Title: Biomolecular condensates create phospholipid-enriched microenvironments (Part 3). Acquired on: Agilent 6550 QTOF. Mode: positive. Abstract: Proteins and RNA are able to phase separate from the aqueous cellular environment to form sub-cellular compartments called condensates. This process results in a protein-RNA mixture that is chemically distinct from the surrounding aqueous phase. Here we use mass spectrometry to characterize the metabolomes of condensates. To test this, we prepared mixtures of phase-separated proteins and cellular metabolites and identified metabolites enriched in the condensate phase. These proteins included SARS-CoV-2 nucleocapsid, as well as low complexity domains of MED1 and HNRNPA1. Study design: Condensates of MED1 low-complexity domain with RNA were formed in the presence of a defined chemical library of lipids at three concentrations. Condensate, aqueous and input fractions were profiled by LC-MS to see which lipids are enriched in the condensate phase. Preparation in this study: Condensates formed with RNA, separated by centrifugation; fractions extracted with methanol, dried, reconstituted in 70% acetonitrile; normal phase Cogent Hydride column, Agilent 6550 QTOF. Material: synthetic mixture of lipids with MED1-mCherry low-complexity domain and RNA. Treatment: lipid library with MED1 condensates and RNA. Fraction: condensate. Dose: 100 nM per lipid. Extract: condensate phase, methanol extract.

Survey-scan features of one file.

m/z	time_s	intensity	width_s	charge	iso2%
121.059	1521	4.6e3	7	-	-
185.116	1521	4.3e3	28	-	-
209.116	1522	3.9e4	423	-	-
296.215	1522	2.3e4	24	-	-
204.108	1522	1.9e4	11	-	-
247.201	1522	7.7e3	9	-	-
249.146	1522	6.6e3	33	-	-
171.097	1522	6.5e3	9	-	-
167.104	1522	5.6e3	21	-	-
347.181	1523	3.8e4	45	1	-
239.157	1523	2.6e4	4	1	-
209.076	1523	1.4e4	11	-	-
301.139	1523	7.3e3	25	-	-
259.166	1523	6.5e3	9	-	-
279.158	1524	4.7e4	36	1	-
247.129	1524	4.5e4	40	1	-
313.195	1524	1.1e4	33	-	-
181.119	1524	7.8e3	18	-	-
64.013	1524	7.4e3	21	-	-
104.991	1524	5.9e3	23	-	-
274.197	1524	5.3e3	16	-	-
292.273	1524	4.7e3	28	-	-
256.262	1524	4.3e3	28	-	-
214.089	1525	1.1e4	61	-	-
247.163	1525	5.6e3	12	-	-
327.077	1525	4.8e3	22	-	-
241.215	1526	1.4e4	25	-	-
287.234	1526	8.6e3	31	-	-
334.169	1526	8.1e3	32	-	-
275.163	1526	6.4e3	21	-	-
259.201	1527	1.5e4	12	-	-
300.165	1527	1.1e4	17	-	-
316.163	1527	6.6e3	14	-	-
261.181	1527	5.9e3	19	-	-
269.208	1527	5.8e3	28	-	-
264.241	1527	5.3e3	39	-	-
305.265	1527	4.7e3	5	-	-
137.095	1527	4.5e3	24	-	-
299.256	1527	3.4e3	13	-	-
166.057	1527	3.3e3	14	-	-
